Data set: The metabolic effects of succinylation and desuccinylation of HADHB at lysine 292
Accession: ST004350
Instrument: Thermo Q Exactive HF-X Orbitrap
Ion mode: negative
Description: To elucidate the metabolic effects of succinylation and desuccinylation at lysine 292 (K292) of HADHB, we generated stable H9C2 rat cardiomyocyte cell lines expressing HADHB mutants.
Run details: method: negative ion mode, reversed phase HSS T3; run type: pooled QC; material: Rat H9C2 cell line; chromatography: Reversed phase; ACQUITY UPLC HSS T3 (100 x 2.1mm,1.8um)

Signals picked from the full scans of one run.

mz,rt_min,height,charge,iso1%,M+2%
299.1853,6.30,1.6e6,-,-,-
209.1182,6.30,1.4e6,-,-,-
823.6209,6.30,1.0e6,-,-,-
316.2574,6.30,8.1e5,-,-,-
476.2781,6.30,7.5e5,-,-,-
887.5613,6.30,7.4e5,-,-,-
145.0860,6.30,7.2e5,-,-,-
852.6064,6.30,6.1e5,-,-,-
833.6071,6.30,6.1e5,-,-,-
235.1706,6.30,5.0e5,-,-,-
243.1961,6.31,2.7e6,1,20,-
413.2292,6.31,1.8e6,-,-,-
142.0501,6.31,1.2e6,-,-,-
269.1395,6.31,1.1e6,-,-,-
881.5177,6.31,5.6e5,-,-,-
448.1719,6.31,4.7e5,-,-,-
467.0639,6.33,1.0e6,-,-,-
84.6202,6.33,5.4e5,-,-,-
90.9546,6.33,4.8e5,-,-,-
247.0970,6.34,1.8e6,-,-,-
869.6140,6.34,9.9e5,-,-,-
850.5921,6.34,7.1e5,-,-,-
716.5240,6.35,2.7e6,-,-,-
804.5737,6.35,1.6e6,-,-,-
219.1022,6.35,1.5e6,-,-,-
445.1985,6.35,1.1e6,-,-,-
598.3094,6.35,8.6e5,-,-,-
365.2663,6.35,8.4e5,-,-,-
376.0239,6.35,7.8e5,-,-,-
417.3220,6.35,4.9e5,-,-,-
139.0390,6.36,4.4e6,-,-,-
465.1678,6.36,4.0e6,1,30,33
817.5767,6.36,3.4e6,-,-,-
847.6302,6.36,1.6e6,-,-,-
111.0803,6.36,1.5e6,-,-,-
101.0596,6.36,1.3e6,-,-,-
241.0240,6.36,9.9e5,-,-,-
762.5257,6.36,9.7e5,-,-,-
144.9905,6.36,6.6e5,-,-,-
141.0094,6.36,4.4e5,-,-,-
792.5714,6.38,6.0e6,-,-,-
844.6072,6.38,5.8e6,-,-,-
452.2760,6.38,5.7e6,1,22,-
464.3129,6.38,5.6e6,1,31,-
791.5621,6.38,5.3e6,-,-,-
309.2786,6.38,4.6e6,1,29,-
764.5368,6.38,4.4e6,1,49,88
437.3406,6.38,4.2e6,1,23,-
424.2476,6.38,3.7e6,1,24,-
720.4950,6.38,3.3e6,-,-,-
724.5265,6.38,2.9e6,1,57,-
582.3748,6.38,2.7e6,1,39,-
343.2128,6.38,2.5e6,-,-,-
281.2485,6.38,2.1e6,-,-,-
429.1914,6.38,2.0e6,-,-,-
886.5548,6.38,2.0e6,-,-,-
737.5367,6.38,1.9e6,-,-,-
193.1229,6.38,1.8e6,-,-,-
356.2633,6.38,1.6e6,-,-,-
357.0133,6.38,1.5e6,-,-,-
843.5914,6.38,1.5e6,-,-,-
109.0646,6.38,1.0e6,-,-,-
125.0960,6.38,8.3e5,-,-,-
883.5309,6.39,6.1e6,1,54,-
242.1440,6.39,5.4e6,-,-,-
271.1912,6.39,4.5e6,-,-,-
220.1624,6.39,4.2e6,-,-,-
375.0223,6.39,2.1e6,-,-,-
759.5628,6.39,1.8e6,-,-,-
217.0864,6.39,1.7e6,-,-,-
315.1367,6.39,1.5e6,-,-,-
858.5167,6.39,1.5e6,-,-,-
337.1649,6.39,1.5e6,-,-,-
205.0475,6.39,1.4e6,-,-,-
768.5514,6.39,1.4e6,-,-,-
205.1231,6.39,1.1e6,-,-,-
841.5830,6.39,1.1e6,-,-,-
115.0026,6.39,8.0e5,-,-,-
85.0283,6.39,6.5e5,-,-,-
217.1441,6.40,2.8e6,-,-,-
179.1074,6.40,2.2e6,-,-,-
550.3127,6.40,1.9e6,-,-,-
832.6003,6.40,1.4e6,-,-,-
318.2722,6.40,1.2e6,-,-,-
181.1225,6.40,1.0e6,-,-,-
474.2853,6.40,1.0e6,-,-,-
805.5768,6.40,9.8e5,1,72,-
147.0288,6.40,8.4e5,-,-,-
480.3098,6.41,4.6e6,1,28,-
776.5587,6.41,3.8e6,1,43,53
868.6111,6.41,2.7e6,-,-,-
466.3289,6.41,2.6e6,-,-,-
233.1171,6.41,2.5e6,-,-,-
301.0239,6.41,2.0e6,-,-,-
794.5596,6.41,1.6e6,-,-,-
266.1480,6.41,1.2e6,-,-,-
830.5922,6.41,1.1e6,-,-,-
826.5978,6.41,1.1e6,-,-,-
143.0340,6.41,1.1e6,-,-,-
297.2799,6.41,1.1e6,-,-,-
